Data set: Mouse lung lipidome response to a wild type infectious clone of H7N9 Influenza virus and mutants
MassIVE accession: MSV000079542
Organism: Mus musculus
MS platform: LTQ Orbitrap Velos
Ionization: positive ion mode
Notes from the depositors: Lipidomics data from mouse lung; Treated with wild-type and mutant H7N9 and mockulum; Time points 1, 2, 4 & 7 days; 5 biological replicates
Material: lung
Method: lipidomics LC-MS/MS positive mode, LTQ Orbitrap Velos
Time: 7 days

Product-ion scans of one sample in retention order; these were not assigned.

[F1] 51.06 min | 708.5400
strong (>30%): 184.0249 185.0096
medium (5-30%): 185.9823

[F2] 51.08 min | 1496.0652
strong (>30%): 732.6266 733.6707 748.5907 749.6775 764.6294 765.7079 1131.2703
medium (5-30%): 746.7738 747.6570 750.5619 762.6974 763.8865 778.7014 779.6622 1002.5381 1004.1288 1130.1410 1438.1991 1479.4146
weak (<5%): 478.3599 706.6686 734.7700 761.6652 767.1319 790.7117 791.6556 856.7224 889.6488 916.8065 948.7770 1119.0919 1222.5211 1270.1483 1314.1494 1409.0612 1451.2314

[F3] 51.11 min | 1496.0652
strong (>30%): 732.6769 748.6000 764.6475 1130.0681
medium (5-30%): 731.8607 733.6866 734.5856 746.6772 747.6505 762.6077 763.6854 778.6882 790.7500 855.3534 1002.5272 1128.9774 1130.9694 1437.1447
weak (<5%): 476.4611 478.4109 706.7386 720.5751 749.5544 777.7456 804.3744 851.5784 856.2179 889.8474 916.1722 931.7531 947.7560 1003.3417 1368.0354 1407.1577 1435.9727 1478.1725

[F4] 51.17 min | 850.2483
strong (>30%): 184.0732 302.0095
medium (5-30%): 185.0776 300.0139 301.0165 476.3130 477.3174 478.3276
weak (<5%): 104.1070 124.9997 479.3328 549.4902

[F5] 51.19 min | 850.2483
strong (>30%): 301.9850 355.0847 476.3119 477.4353 478.3210 534.2828 655.7060 790.5446 814.7041 815.3601 832.6375
medium (5-30%): 183.9736 281.0692 300.0188 301.0188 341.1481 371.1388 429.1546 445.1442 479.2910 480.4431 503.1270 519.2371 532.4133 533.2932 536.3646 577.1120 593.1395 665.5247 732.9324 733.7140 749.6832 789.5413 791.7216 831.7644 833.7235

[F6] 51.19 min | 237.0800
strong (>30%): 116.9683 195.0362
medium (5-30%): 134.9789
weak (<5%): 152.9894 237.0812

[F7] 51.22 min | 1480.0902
strong (>30%): 732.5626 748.5747
medium (5-30%): 746.5649 747.5966 762.6479 1421.0642
weak (<5%): 733.6903 931.7462 1113.8167 1114.4529

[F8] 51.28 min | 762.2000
strong (>30%): 184.0362 355.0779 356.0620 357.0564 371.1122 372.1075 373.0988 431.0722 445.0905 447.0961 702.5551 744.6196
medium (5-30%): 185.0378 267.0596 267.9754 269.0627 281.1895 341.0602 343.1368 429.1116 430.1144 446.1504 476.3636 477.3221 478.4094 577.6283 578.6345 621.5912 703.5046 743.5466
weak (<5%): 186.0752 283.0816 342.0141 374.0434 505.2556 579.5583

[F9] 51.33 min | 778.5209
strong (>30%): 184.0182 623.5298 637.5876 719.6024 760.5521
medium (5-30%): 392.3103 496.3132 593.6320 595.6329 596.3208 680.6681 718.5009 720.7161 734.6909 743.4663 746.7096 761.5696
weak (<5%): 184.8845 387.3097 504.3805 524.4846 575.4086 616.6130 624.7772 638.5248 649.8078 654.7123 663.6521 664.5321 701.5437 704.6404 732.7068 742.4506 744.4377 747.6362 748.9443

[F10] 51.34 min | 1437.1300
strong (>30%): 705.6278 732.5691 915.6344
medium (5-30%): 746.6959
weak (<5%): 704.6263 719.7324 733.4556 734.7053 835.8002 916.6143 917.7927 1378.2083

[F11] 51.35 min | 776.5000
strong (>30%): 183.9763 591.5549 717.5001 758.5212
medium (5-30%): 510.3820 593.5023 635.5601 648.4283 650.5082 716.7217 718.5564 732.5515 741.2878 759.4912
weak (<5%): 184.8788 389.1519 392.2184 429.2351 478.2903 492.3769 503.1302 506.3342 524.3415 592.7020 607.5081 647.1842 649.1830 740.5374 745.2924

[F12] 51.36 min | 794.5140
strong (>30%): 183.9746 625.6283 735.4691 776.5303
medium (5-30%): 184.9388 524.3897 577.5378 611.4983 624.5399 634.3806 653.5684 664.5188 734.5021 751.5668 758.6283 775.7837 777.6259
weak (<5%): 403.4239 510.4359 526.4001 593.4618 609.6776 610.5380 620.5864 623.5947 636.4923 650.4686 652.6094 671.5448 692.5269 704.7274 720.4861 733.6030 736.5392 750.5100 762.5702
